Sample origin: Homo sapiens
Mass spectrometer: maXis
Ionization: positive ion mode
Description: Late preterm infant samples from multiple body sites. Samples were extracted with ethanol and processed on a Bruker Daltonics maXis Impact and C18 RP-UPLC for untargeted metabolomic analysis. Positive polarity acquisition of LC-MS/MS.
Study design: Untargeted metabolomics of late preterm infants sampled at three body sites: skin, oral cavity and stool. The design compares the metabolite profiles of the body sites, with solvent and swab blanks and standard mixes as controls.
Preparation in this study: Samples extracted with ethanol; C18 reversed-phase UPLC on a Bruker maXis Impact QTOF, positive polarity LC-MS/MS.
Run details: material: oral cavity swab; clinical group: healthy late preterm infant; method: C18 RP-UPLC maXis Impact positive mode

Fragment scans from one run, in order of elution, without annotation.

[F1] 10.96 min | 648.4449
648.4448: 1.000
622.4241: 0.048
621.4188: 0.114
563.3766: 0.109
525.3515: 0.044
505.3349: 0.108
496.8353: 0.039
496.3342: 0.059
467.8107: 0.030
467.3105: 0.056
448.2975: 0.039
447.2939: 0.124
438.7905: 0.037
438.2903: 0.086
429.2819: 0.030
409.7707: 0.032
409.2675: 0.069
389.2521: 0.090
380.2465: 0.068
371.2402: 0.046
351.2271: 0.038
337.1049: 0.108
331.2133: 0.031
313.1998: 0.040
233.1751: 0.039
232.1161: 0.030
231.9434: 0.033
213.9321: 0.028
203.0937: 0.029
186.1236: 0.030
175.1341: 0.058
174.0712: 0.043
117.0915: 0.090
115.9647: 0.029
115.0748: 0.029
99.0809: 0.028

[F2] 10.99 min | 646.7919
622.4195: 0.234
621.4193: 0.666
564.3857: 0.217
563.3762: 0.667
525.8535: 0.184
525.3549: 0.313
506.3385: 0.201
505.3365: 0.786
496.8334: 0.198
496.3335: 0.340
467.8156: 0.305
467.3132: 0.396
448.2959: 0.245
447.2932: 1.000
438.7901: 0.278
438.2896: 0.491
409.7687: 0.267
409.2693: 0.601
389.2527: 0.885
380.7500: 0.204
380.2484: 0.349
371.2409: 0.260
351.2267: 0.287
337.1050: 0.333
331.2104: 0.288
313.1989: 0.313
233.1763: 0.299
231.9427: 0.180
215.1465: 0.171
186.1247: 0.221
175.1341: 0.428
157.1227: 0.168
157.1048: 0.194
117.0918: 0.562
115.0758: 0.179
99.0810: 0.200

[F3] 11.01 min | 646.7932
622.4219: 0.250
621.4203: 0.760
564.3821: 0.233
563.3777: 0.719
554.3739: 0.178
525.3519: 0.232
506.3369: 0.230
505.3349: 0.789
496.8359: 0.259
496.3326: 0.461
467.8159: 0.225
467.3086: 0.409
448.2996: 0.266
447.2942: 1.000
438.7903: 0.231
438.2890: 0.521
409.7719: 0.251
409.2676: 0.507
389.2517: 0.684
380.7501: 0.167
380.2466: 0.445
371.2424: 0.251
351.2284: 0.209
337.1070: 0.264
331.2101: 0.260
313.2001: 0.255
233.1758: 0.257
215.1473: 0.173
186.1260: 0.281
175.1329: 0.407
157.1233: 0.197
157.1039: 0.206
117.0919: 0.538
115.0755: 0.182
99.0814: 0.193
87.0449: 0.176

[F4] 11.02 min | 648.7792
648.7786: 1.000
622.4239: 0.068
621.4182: 0.156
564.3810: 0.055
563.3790: 0.134
554.3752: 0.042
525.3524: 0.057
505.3341: 0.151
496.8328: 0.055
496.3343: 0.098
467.8115: 0.054
467.3114: 0.096
448.2979: 0.052
447.2937: 0.194
438.7930: 0.067
438.2903: 0.142
429.2833: 0.041
409.7705: 0.053
409.2677: 0.120
389.2516: 0.136
380.7499: 0.042
380.2453: 0.109
371.2407: 0.053
351.2262: 0.050
337.1057: 0.142
331.2096: 0.062
313.1988: 0.075
249.0625: 0.037
233.1755: 0.051
232.1145: 0.064
203.0934: 0.040
186.1250: 0.040
175.1339: 0.071
174.0741: 0.051
157.1061: 0.059
117.0920: 0.113

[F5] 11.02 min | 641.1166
622.4260: 0.146
621.4186: 0.590
564.3795: 0.175
563.3806: 0.573
554.3738: 0.175
525.8561: 0.167
525.3526: 0.271
506.3391: 0.207
505.3365: 0.827
496.3322: 0.312
467.8156: 0.248
467.3092: 0.459
448.2962: 0.261
447.2932: 1.000
438.7899: 0.237
438.2888: 0.364
429.2861: 0.154
409.2680: 0.435
390.2539: 0.180
389.2528: 0.816
380.7481: 0.172
380.2485: 0.406
371.2400: 0.258
351.2262: 0.252
342.2191: 0.185
331.2111: 0.248
313.1970: 0.243
233.1768: 0.281
186.1254: 0.313
175.1345: 0.558
157.1224: 0.285
157.1049: 0.313
117.0918: 0.691
115.0762: 0.211
108.0868: 0.160
99.0813: 0.307

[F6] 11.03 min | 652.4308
650.1170: 0.052
649.7808: 0.129
649.4474: 0.434
649.1141: 0.986
648.7802: 1.000
648.4475: 0.223
621.4193: 0.166
597.3086: 0.108
563.3796: 0.137
539.2729: 0.110
505.3366: 0.135
481.2283: 0.098
447.2964: 0.113
425.1833: 0.062
423.1908: 0.098
389.2539: 0.083
365.1461: 0.121
338.1099: 0.123
337.1055: 0.700
309.1007: 0.067
307.0992: 0.112
305.0924: 0.084
290.1568: 0.065
261.1363: 0.161
251.0590: 0.105
249.0636: 0.193
247.0490: 0.118
232.1151: 0.172
209.0313: 0.101
204.0905: 0.093
203.0940: 0.176
175.0698: 0.095
174.0717: 0.208
155.0792: 0.143
117.0910: 0.088
99.0817: 0.074

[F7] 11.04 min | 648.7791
648.7796: 1.000
622.4207: 0.055
621.4200: 0.172
564.3820: 0.051
563.3793: 0.132
554.3748: 0.039
525.3535: 0.072
506.3416: 0.050
505.3351: 0.177
496.3329: 0.081
467.8138: 0.067
467.3107: 0.109
448.2982: 0.041
447.2936: 0.215
438.7914: 0.062
438.2905: 0.117
429.2856: 0.037
409.7690: 0.056
409.2696: 0.131
389.2520: 0.172
380.2474: 0.096
371.2412: 0.048
351.2256: 0.055
342.2229: 0.038
337.1057: 0.139
331.2122: 0.058
313.2005: 0.077
249.0636: 0.038
233.1758: 0.046
203.0945: 0.049
186.1251: 0.051
175.1341: 0.065
174.0731: 0.051
157.1233: 0.035
157.1040: 0.043
117.0917: 0.113

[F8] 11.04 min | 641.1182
622.4178: 0.177
621.4216: 0.462
564.3829: 0.138
563.3799: 0.569
525.3527: 0.209
506.3403: 0.244
505.3359: 0.690
496.8354: 0.179
496.3322: 0.332
467.8125: 0.183
467.3105: 0.373
448.2953: 0.307
447.2936: 1.000
438.7904: 0.244
438.2900: 0.517
429.2836: 0.187
409.7684: 0.182
409.2688: 0.595
390.2548: 0.192
389.2522: 0.821
380.7484: 0.211
380.2467: 0.425
371.2409: 0.228
351.2253: 0.188
331.2111: 0.252
313.1994: 0.303
233.1747: 0.339
186.1260: 0.294
175.1341: 0.608
157.1219: 0.290
157.1056: 0.247
117.0920: 0.775
115.0764: 0.260
108.0867: 0.182
99.0817: 0.227
87.0461: 0.182

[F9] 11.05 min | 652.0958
649.7815: 0.066
649.4460: 0.155
649.1149: 0.575
648.7787: 1.000
648.4442: 0.856
648.1101: 0.074
622.4238: 0.023
621.4167: 0.067
597.3130: 0.032
563.3776: 0.050
541.2712: 0.025
539.2695: 0.059
505.3333: 0.033
481.2297: 0.031
447.2971: 0.035
423.1881: 0.044
365.1453: 0.056
338.1082: 0.036
337.1059: 0.210
309.1033: 0.030
307.1057: 0.059
305.0887: 0.031
261.1363: 0.052
251.0587: 0.031
249.0628: 0.065
247.0465: 0.034
233.1126: 0.022
232.1155: 0.068
209.0325: 0.043
207.0170: 0.033
204.0917: 0.041
203.0941: 0.074
175.0720: 0.044
174.0726: 0.101
155.0799: 0.045
117.0925: 0.024

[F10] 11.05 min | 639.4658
622.4170: 0.160
621.4197: 0.535
564.3841: 0.157
563.3765: 0.415
554.3760: 0.173
525.3500: 0.334
506.3389: 0.210
505.3339: 0.538
503.3240: 0.170
496.8307: 0.180
496.3285: 0.290
467.8089: 0.216
467.3092: 0.523
448.2923: 0.274
447.2933: 1.000
438.7889: 0.262
438.2887: 0.641
429.2885: 0.200
409.7697: 0.160
409.2682: 0.624
389.2512: 0.624
380.7503: 0.157
380.2474: 0.458
371.2431: 0.302
351.2259: 0.260
331.2071: 0.170
313.1988: 0.347
233.1759: 0.395
186.1230: 0.232
175.1327: 0.485
157.1220: 0.252
157.1059: 0.237
117.0915: 0.589
115.0752: 0.237
108.0872: 0.282
87.0457: 0.174

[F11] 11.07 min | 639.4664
622.4248: 0.221
621.4215: 0.489
564.3829: 0.203
563.3762: 0.610
554.3745: 0.164
525.3520: 0.321
506.3350: 0.147
505.3343: 0.579
496.3321: 0.479
487.3254: 0.181
467.8116: 0.198
467.3095: 0.631
448.2973: 0.227
447.2930: 1.000
438.7893: 0.286
438.2906: 0.675
429.2821: 0.185
409.7722: 0.224
409.2676: 0.700
400.2626: 0.175
390.2540: 0.183
389.2521: 0.779
380.7458: 0.313
380.2464: 0.591
371.2438: 0.386
351.2262: 0.344
331.2144: 0.247
313.2005: 0.244
233.1742: 0.240
186.1260: 0.215
175.1333: 0.483
157.1216: 0.279
117.0921: 0.740
115.0752: 0.178
99.0812: 0.214
87.0447: 0.160

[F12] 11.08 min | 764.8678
764.8636: 1.000
738.5052: 0.089
737.5023: 0.186
680.4647: 0.069
679.4595: 0.207
621.4192: 0.129
612.4153: 0.082
583.3932: 0.087
563.3772: 0.166
554.8769: 0.077
554.3752: 0.177
525.8559: 0.085
525.3551: 0.180
505.3359: 0.142
496.8322: 0.099
496.3334: 0.246
467.8155: 0.128
467.3123: 0.264
447.2934: 0.177
438.7961: 0.119
438.2883: 0.244
409.7678: 0.096
409.2692: 0.182
389.2535: 0.100
380.7508: 0.064
380.2484: 0.110
371.2405: 0.063
351.2259: 0.096
233.1779: 0.102
232.1152: 0.069
186.1244: 0.094
175.1349: 0.103
157.1220: 0.072
157.1041: 0.089
117.0922: 0.180
99.0822: 0.118

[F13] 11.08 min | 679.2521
367.1422: 0.033
366.1400: 0.195
365.1368: 1.000
365.0756: 0.044
338.1094: 0.099
337.1061: 0.484

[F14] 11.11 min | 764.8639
764.8657: 1.000
738.5088: 0.084
737.5056: 0.214
680.4635: 0.080
679.4624: 0.211
621.4214: 0.203
612.4155: 0.087
583.8975: 0.093
583.3933: 0.120
564.3777: 0.072
563.3777: 0.127
554.8732: 0.119
554.3735: 0.182
525.8527: 0.107
525.3519: 0.207
505.3334: 0.157
496.8350: 0.127
496.3328: 0.239
467.8133: 0.171
467.3109: 0.289
447.2951: 0.271
438.7898: 0.152
438.2872: 0.273
409.7683: 0.141
409.2690: 0.227
389.2524: 0.178
380.2479: 0.191
351.2279: 0.101
233.1754: 0.109
215.1478: 0.072
186.1240: 0.125
175.1340: 0.157
157.1227: 0.088
117.0913: 0.168
115.0767: 0.075
99.0813: 0.126

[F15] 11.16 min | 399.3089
399.3101: 1.000
379.3161: 0.047
189.0053: 0.047
133.9745: 0.069
117.9616: 0.079
115.9662: 0.126
105.0361: 0.051
95.0865: 0.048

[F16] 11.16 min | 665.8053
663.4662: 0.284
622.4197: 0.311
621.4210: 0.661
564.3802: 0.260
563.3779: 0.638
554.3782: 0.288
505.3360: 0.921
503.3207: 0.311
496.3318: 0.520
467.8121: 0.302
467.3061: 0.439
448.2984: 0.311
447.2943: 1.000
445.2779: 0.262
438.7865: 0.251
438.2870: 0.582
437.2763: 0.280
409.2686: 0.593
389.2498: 0.891
380.2459: 0.247
371.2399: 0.358
365.1352: 0.218
331.2107: 0.426
325.1962: 0.226
313.2009: 0.379
290.1554: 0.226
233.1748: 0.244
232.1157: 0.218
203.0952: 0.254
186.1243: 0.393
175.1328: 0.685
157.1246: 0.322
157.1057: 0.279
117.0918: 0.791
115.0762: 0.370
87.0447: 0.259

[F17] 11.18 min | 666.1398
663.4774: 0.216
622.4242: 0.228
621.4196: 0.914
563.3772: 0.618
561.3624: 0.191
554.3696: 0.319
525.3499: 0.228
506.3376: 0.250
505.3338: 0.478
503.3210: 0.244
496.3321: 0.521
495.8310: 0.187
467.8117: 0.343
467.3098: 0.419
448.2944: 0.213
447.2946: 1.000
438.7933: 0.451
438.2850: 0.462
409.7711: 0.359
409.2650: 0.583
389.2523: 0.689
387.2357: 0.180
380.2462: 0.479
371.2423: 0.304
365.1400: 0.189
351.2241: 0.259
331.2100: 0.281
313.1981: 0.308
233.1774: 0.223
175.1336: 0.626
174.0738: 0.236
157.1224: 0.231
157.1078: 0.226
117.0916: 0.780
115.0767: 0.246
99.0811: 0.356

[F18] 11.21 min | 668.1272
668.1262: 1.000
622.4263: 0.052
621.4227: 0.174
564.3831: 0.068
563.3793: 0.116
554.3705: 0.064
525.8508: 0.046
525.3533: 0.070
506.3365: 0.053
505.3366: 0.148
496.8336: 0.078
496.3306: 0.106
467.8132: 0.085
467.3122: 0.120
448.2967: 0.046
447.2921: 0.210
438.7934: 0.091
438.2886: 0.126
429.2818: 0.044
409.7710: 0.064
409.2688: 0.195
390.2544: 0.049
389.2501: 0.131
380.7475: 0.056
380.2499: 0.119
371.2436: 0.062
351.2247: 0.067
331.2088: 0.044
313.1987: 0.081
186.1254: 0.049
175.1339: 0.080
157.1236: 0.064
157.1044: 0.052
117.0919: 0.119
115.0764: 0.055
99.0811: 0.048

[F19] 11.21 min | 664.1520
622.4208: 0.358
621.4178: 0.887
564.3791: 0.301
563.3785: 0.719
554.3739: 0.292
525.3517: 0.284
506.3427: 0.225
505.3338: 0.870
503.3243: 0.186
496.8316: 0.316
496.3309: 0.435
467.8135: 0.373
467.3121: 0.532
448.2945: 0.181
447.2941: 1.000
445.2766: 0.222
438.7930: 0.309
438.2896: 0.750
429.2842: 0.216
409.7690: 0.314
409.2684: 0.605
390.2587: 0.175
389.2527: 0.754
380.7481: 0.228
380.2463: 0.489
371.2390: 0.283
351.2248: 0.235
331.2108: 0.377
313.1999: 0.234
291.2223: 0.190
233.1758: 0.359
186.1236: 0.332
175.1340: 0.532
157.1068: 0.310
117.0915: 0.605
115.0772: 0.301

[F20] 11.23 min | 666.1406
622.4211: 0.288
621.4180: 0.819
564.3843: 0.299
563.3777: 0.864
561.3663: 0.177
554.3718: 0.240
525.3522: 0.271
506.3392: 0.238
505.3363: 0.814
496.8323: 0.311
496.3308: 0.442
467.8098: 0.337
467.3117: 0.621
448.2949: 0.245
447.2941: 1.000
438.7908: 0.326
438.2892: 0.605
429.2831: 0.248
409.7717: 0.298
409.2668: 0.750
390.2565: 0.207
389.2500: 0.697
380.7469: 0.257
380.2479: 0.397
371.2433: 0.334
351.2249: 0.290
331.2098: 0.265
313.2003: 0.303
233.1742: 0.367
186.1244: 0.288
175.1340: 0.682
157.1230: 0.331
157.1059: 0.216
117.0917: 0.780
115.0762: 0.343
99.0819: 0.365

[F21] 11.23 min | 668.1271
668.1265: 1.000
661.4531: 0.037
622.4213: 0.039
621.4213: 0.120
564.3812: 0.042
563.3780: 0.162
554.3752: 0.039
525.3541: 0.103
506.3396: 0.039
505.3350: 0.134
496.8364: 0.047
496.3335: 0.086
467.8108: 0.068
467.3100: 0.103
448.2953: 0.047
447.2931: 0.192
438.7912: 0.060
438.2914: 0.181
409.7730: 0.044
409.2696: 0.131
390.2578: 0.038
389.2507: 0.136
380.7501: 0.035
380.2473: 0.097
371.2435: 0.064
351.2279: 0.058
331.2095: 0.050
313.2009: 0.070
233.1745: 0.034
186.1256: 0.078
175.1334: 0.092
174.0728: 0.034
157.1219: 0.038
157.1043: 0.037
117.0914: 0.098
99.0815: 0.042

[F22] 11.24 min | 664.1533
622.4228: 0.212
621.4195: 0.590
564.3829: 0.179
563.3792: 0.676
554.3766: 0.218
525.8556: 0.176
525.3525: 0.287
506.3366: 0.211
505.3360: 0.770
503.3215: 0.177
496.8343: 0.260
496.3304: 0.435
467.8139: 0.243
467.3117: 0.525
448.2968: 0.280
447.2951: 1.000
438.7909: 0.370
438.2904: 0.565
409.7693: 0.206
409.2704: 0.679
389.2526: 0.635
380.7466: 0.196
380.2487: 0.471
371.2421: 0.276
351.2276: 0.285
331.2105: 0.218
313.1986: 0.347
233.1770: 0.273
215.1474: 0.197
186.1253: 0.325
175.1344: 0.422
157.1227: 0.354
157.1055: 0.283
117.0911: 0.660
115.0757: 0.202
99.0811: 0.189

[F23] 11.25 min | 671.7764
669.4638: 0.034
669.1297: 0.100
668.7940: 0.432
668.4603: 0.823
668.3156: 0.048
668.1273: 1.000
667.7930: 0.162
655.3521: 0.072
621.4266: 0.122
597.3226: 0.042
563.3752: 0.070
539.2720: 0.045
505.3344: 0.076
481.2288: 0.052
447.2951: 0.049
423.1900: 0.045
389.2498: 0.037
367.1425: 0.038
366.1465: 0.052
365.1462: 0.076
309.1067: 0.045
307.1051: 0.054
305.0912: 0.035
261.1371: 0.080
249.0643: 0.083
247.0481: 0.045
233.1149: 0.051
232.1143: 0.083
231.1142: 0.035
209.0298: 0.044
203.0958: 0.115
175.0677: 0.035
174.0731: 0.142
155.0813: 0.062
117.0944: 0.035
99.0833: 0.058

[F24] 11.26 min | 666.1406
622.4229: 0.256
621.4185: 0.742
564.3790: 0.228
563.3766: 0.660
554.3730: 0.225
525.3540: 0.360
506.3387: 0.207
505.3362: 0.870
496.8339: 0.338
496.3322: 0.428
467.8136: 0.320
467.3102: 0.601
448.2980: 0.345
447.2941: 1.000
438.7921: 0.407
438.2892: 0.563
429.2849: 0.183
409.7715: 0.297
409.2677: 0.621
400.2650: 0.160
389.2534: 0.812
380.2480: 0.438
371.2443: 0.244
351.2251: 0.269
342.2219: 0.169
331.2085: 0.179
313.1990: 0.239
233.1758: 0.259
186.1255: 0.340
175.1335: 0.516
157.1223: 0.324
157.1052: 0.300
117.0923: 0.769
115.0767: 0.195
99.0811: 0.254
87.0451: 0.194

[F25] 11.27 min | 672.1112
669.4595: 0.070
669.1240: 0.301
668.7935: 0.622
668.4629: 1.000
668.1221: 0.150
655.3570: 0.145
621.4197: 0.218
597.3169: 0.120
563.3751: 0.212
539.2711: 0.113
505.3326: 0.108
481.2339: 0.143
447.2968: 0.154
423.1920: 0.131
389.2530: 0.081
365.1497: 0.111
347.1395: 0.071
307.1055: 0.174
305.0934: 0.098
290.1553: 0.103
289.0948: 0.077
261.1362: 0.179
251.0593: 0.097
249.0627: 0.202
247.0462: 0.080
233.1109: 0.105
232.1143: 0.266
209.0329: 0.135
204.0939: 0.099
203.0943: 0.179
175.1340: 0.095
175.0704: 0.142
174.0724: 0.284
155.0784: 0.069
117.0912: 0.106
99.0811: 0.120

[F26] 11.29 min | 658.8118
621.4213: 0.569
564.3849: 0.192
563.3802: 0.575
554.3740: 0.273
525.8513: 0.254
525.3505: 0.309
506.3385: 0.240
505.3365: 0.782
503.3188: 0.171
496.8348: 0.328
496.3298: 0.511
467.8150: 0.248
467.3109: 0.451
448.2961: 0.252
447.2959: 1.000
438.7953: 0.395
438.2921: 0.621
409.7673: 0.293
409.2685: 0.587
389.2524: 0.782
380.7509: 0.208
380.2444: 0.350
371.2433: 0.176
351.2273: 0.247
331.2077: 0.229
313.1990: 0.354
233.1754: 0.358
186.1247: 0.242
175.1329: 0.638
157.1225: 0.343
157.1061: 0.243
137.1069: 0.166
117.0919: 0.894
115.0757: 0.353
108.0860: 0.263
99.0809: 0.201

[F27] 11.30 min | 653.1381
622.4311: 0.033
621.4207: 0.068
564.3818: 0.043
563.3785: 0.089
506.3333: 0.049
505.3427: 0.121
448.3056: 0.033
447.2914: 0.116
429.2885: 0.026
389.2504: 0.089
387.2408: 0.031
339.1127: 0.035
338.1091: 0.189
337.1061: 1.000
331.2117: 0.033
329.2034: 0.028
261.1452: 0.031
255.1588: 0.035
233.1766: 0.126
215.1453: 0.032
197.1198: 0.034
195.1490: 0.061
186.1276: 0.038
175.1325: 0.153
166.1286: 0.095
157.1071: 0.089
137.1082: 0.116
118.0953: 0.033
117.9619: 0.030
117.0915: 0.218
115.0761: 0.083
109.0885: 0.026
108.0870: 0.207
101.0977: 0.031
99.0812: 0.072
87.0447: 0.125

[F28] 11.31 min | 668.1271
668.1274: 1.000
622.4224: 0.052
621.4197: 0.168
583.3978: 0.038
564.3826: 0.041
563.3790: 0.139
554.3698: 0.043
525.8558: 0.036
525.3521: 0.081
506.3412: 0.060
505.3347: 0.168
496.8332: 0.050
496.3316: 0.121
467.8127: 0.067
467.3102: 0.137
448.2993: 0.042
447.2951: 0.176
438.7932: 0.065
438.2906: 0.155
409.7729: 0.065
409.2677: 0.138
389.2518: 0.134
380.7498: 0.042
380.2477: 0.102
371.2404: 0.056
351.2268: 0.077
331.2107: 0.053
313.1992: 0.059
233.1755: 0.046
186.1251: 0.061
175.1340: 0.080
157.1227: 0.044
157.1054: 0.036
117.0916: 0.095
99.0811: 0.044
87.0449: 0.034

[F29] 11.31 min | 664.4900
622.4246: 0.257
621.4188: 0.746
564.3806: 0.203
563.3785: 0.682
554.3743: 0.196
525.8544: 0.211
525.3519: 0.358
506.3409: 0.203
505.3363: 0.805
496.8344: 0.277
496.3344: 0.479
467.8117: 0.312
467.3112: 0.578
448.2972: 0.269
447.2942: 1.000
438.7921: 0.340
438.2892: 0.678
429.2838: 0.174
409.7692: 0.258
409.2703: 0.616
390.2543: 0.205
389.2517: 0.726
380.7489: 0.184
380.2477: 0.454
371.2411: 0.260
351.2263: 0.229
331.2115: 0.280
313.2002: 0.256
233.1777: 0.295
215.1485: 0.173
186.1246: 0.312
175.1337: 0.459
157.1225: 0.252
157.1061: 0.237
117.0914: 0.623
99.0814: 0.188

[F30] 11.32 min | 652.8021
622.4154: 0.030
621.4167: 0.058
564.3865: 0.036
563.3760: 0.085
539.2706: 0.027
506.3376: 0.031
505.3374: 0.102
448.2908: 0.024
447.2933: 0.070
429.2792: 0.039
389.2516: 0.069
371.2412: 0.048
367.2654: 0.037
338.1090: 0.161
337.1050: 1.000
313.1941: 0.030
309.2501: 0.024
244.1698: 0.027
233.1741: 0.107
215.1675: 0.031
195.1524: 0.036
186.1240: 0.072
175.1349: 0.236
166.1299: 0.077
159.1372: 0.029
157.1245: 0.089
137.1075: 0.108
117.9607: 0.024
117.0922: 0.214
115.9647: 0.025
115.0762: 0.123
108.0866: 0.213
101.0966: 0.044
99.0811: 0.106
87.0454: 0.090
79.0670: 0.023

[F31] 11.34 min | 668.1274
668.1275: 1.000
622.4230: 0.050
621.4199: 0.162
564.3809: 0.042
563.3790: 0.155
554.8735: 0.034
554.3723: 0.043
525.8544: 0.039
525.3525: 0.076
506.3392: 0.041
505.3362: 0.147
496.8346: 0.056
496.3336: 0.102
467.8132: 0.074
467.3125: 0.130
448.2956: 0.045
447.2946: 0.172
438.7913: 0.053
438.2885: 0.144
429.2844: 0.038
409.7711: 0.064
409.2695: 0.131
389.2519: 0.160
380.7502: 0.039
380.2475: 0.101
371.2435: 0.053
351.2262: 0.053
342.2218: 0.034
331.2113: 0.054
313.2008: 0.054
233.1759: 0.047
186.1254: 0.049
175.1330: 0.060
157.1228: 0.033
157.1055: 0.036
117.0923: 0.092

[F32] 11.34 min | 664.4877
622.4232: 0.185
621.4204: 0.693
564.3813: 0.217
563.3757: 0.617
554.3760: 0.189
525.8538: 0.226
525.3528: 0.278
506.3410: 0.215
505.3356: 0.682
496.8337: 0.245
496.3315: 0.451
467.8125: 0.287
467.3102: 0.518
448.2973: 0.222
447.2944: 1.000
438.7929: 0.296
438.2887: 0.617
429.2843: 0.187
409.7712: 0.233
409.2693: 0.509
389.2529: 0.766
380.7507: 0.217
380.2488: 0.370
371.2421: 0.223
351.2254: 0.253
342.2213: 0.186
331.2111: 0.247
313.2014: 0.331
233.1760: 0.247
215.1458: 0.147
186.1251: 0.355
175.1337: 0.430
157.1232: 0.224
157.1060: 0.162
117.0914: 0.634
99.0816: 0.182

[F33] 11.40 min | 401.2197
399.3101: 1.000
353.1810: 0.055
352.6823: 0.214
248.0725: 0.068
177.9811: 0.053
163.0742: 0.095
117.9599: 0.106
115.9656: 0.163

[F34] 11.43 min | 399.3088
399.3096: 1.000
379.3176: 0.051
189.0081: 0.044
133.9753: 0.119
117.9618: 0.045
116.9725: 0.049
115.9629: 0.116

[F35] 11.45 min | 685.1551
680.4620: 0.368
679.4602: 1.000
622.4308: 0.320
621.4181: 0.978
563.3738: 0.886
554.8704: 0.343
525.3558: 0.448
505.3388: 0.957
503.3196: 0.444
496.8340: 0.368
496.3286: 0.573
467.8097: 0.286
467.3136: 0.651
448.2953: 0.347
447.2901: 0.784
445.2754: 0.347
438.7942: 0.403
438.2882: 0.802
409.2657: 0.459
400.2652: 0.263
389.2529: 0.926
380.7499: 0.403
380.2466: 0.672
351.2312: 0.280
331.2067: 0.252
313.1965: 0.336
290.1601: 0.284
233.1742: 0.290
203.0939: 0.338
186.1261: 0.480
185.1181: 0.491
175.1340: 0.730
117.0924: 0.716
115.0762: 0.448
108.0883: 0.405
81.0315: 0.322

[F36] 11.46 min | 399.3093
399.3100: 1.000
397.3163: 0.053
133.9746: 0.072
116.9711: 0.067
115.9655: 0.229

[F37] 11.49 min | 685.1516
680.4635: 0.323
679.4606: 0.766
622.4193: 0.210
621.4161: 0.601
583.3906: 0.223
563.3793: 0.582
554.8774: 0.195
525.8592: 0.185
525.3531: 0.429
505.3351: 0.519
496.8319: 0.294
496.3340: 0.489
495.3275: 0.193
467.8106: 0.340
467.3104: 0.649
448.2953: 0.218
447.2931: 1.000
438.7940: 0.366
438.2919: 0.684
409.7712: 0.193
409.2697: 0.540
389.2504: 0.647
380.7508: 0.193
380.2453: 0.540
371.2422: 0.208
351.2265: 0.327
331.2108: 0.273
233.1773: 0.333
215.1477: 0.212
186.1254: 0.299
175.1335: 0.540
157.1041: 0.221
117.0915: 0.683
115.0763: 0.244
108.0867: 0.214
81.0325: 0.202

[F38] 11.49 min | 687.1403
687.1401: 1.000
685.4373: 0.054
680.4646: 0.037
679.4624: 0.134
622.4218: 0.047
621.4155: 0.094
564.3829: 0.028
563.3822: 0.069
554.3722: 0.049
525.8547: 0.029
525.3557: 0.051
506.3406: 0.030
505.3336: 0.089
503.3180: 0.028
496.8373: 0.056
496.3335: 0.066
467.8135: 0.055
467.3082: 0.072
448.2979: 0.039
447.2933: 0.114
438.7936: 0.058
438.2916: 0.087
409.7703: 0.042
409.2679: 0.109
389.2511: 0.103
380.2452: 0.084
371.2402: 0.040
351.2237: 0.041
331.2130: 0.036
313.2005: 0.041
233.1762: 0.058
186.1261: 0.028
175.1348: 0.041
157.1047: 0.043
117.0913: 0.083
99.0823: 0.042

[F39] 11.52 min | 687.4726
687.4751: 1.000
685.4335: 0.051
680.4625: 0.062
679.4623: 0.120
622.4177: 0.042
621.4213: 0.150
583.3983: 0.040
563.3785: 0.125
554.3746: 0.049
525.3535: 0.089
506.3436: 0.044
505.3360: 0.149
496.8344: 0.068
496.3330: 0.137
467.8138: 0.070
467.3107: 0.127
447.2951: 0.178
438.7946: 0.083
438.2896: 0.153
409.7701: 0.055
409.2673: 0.141
389.2521: 0.119
380.7473: 0.041
380.2463: 0.093
371.2431: 0.072
351.2264: 0.042
342.2194: 0.038
331.2097: 0.040
313.1973: 0.042
233.1754: 0.052
215.1460: 0.045
186.1243: 0.071
175.1341: 0.104
157.1241: 0.051
157.1036: 0.047
117.0922: 0.093

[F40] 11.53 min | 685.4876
680.4609: 0.298
679.4631: 0.760
622.4256: 0.262
621.4178: 0.823
583.3924: 0.167
564.3862: 0.255
563.3769: 0.593
525.8546: 0.285
525.3508: 0.276
506.3412: 0.230
505.3336: 0.837
496.8347: 0.211
496.3340: 0.515
467.8144: 0.217
467.3107: 0.571
448.2964: 0.307
447.2942: 1.000
438.7933: 0.349
438.2893: 0.841
409.7684: 0.347
409.2682: 0.689
389.2516: 0.653
380.7496: 0.220
380.2463: 0.487
371.2401: 0.169
351.2280: 0.258
331.2103: 0.182
313.1986: 0.340
233.1733: 0.278
186.1243: 0.353
175.1342: 0.494
157.1215: 0.280
157.1056: 0.231
117.0924: 0.686
115.0760: 0.196
99.0815: 0.289
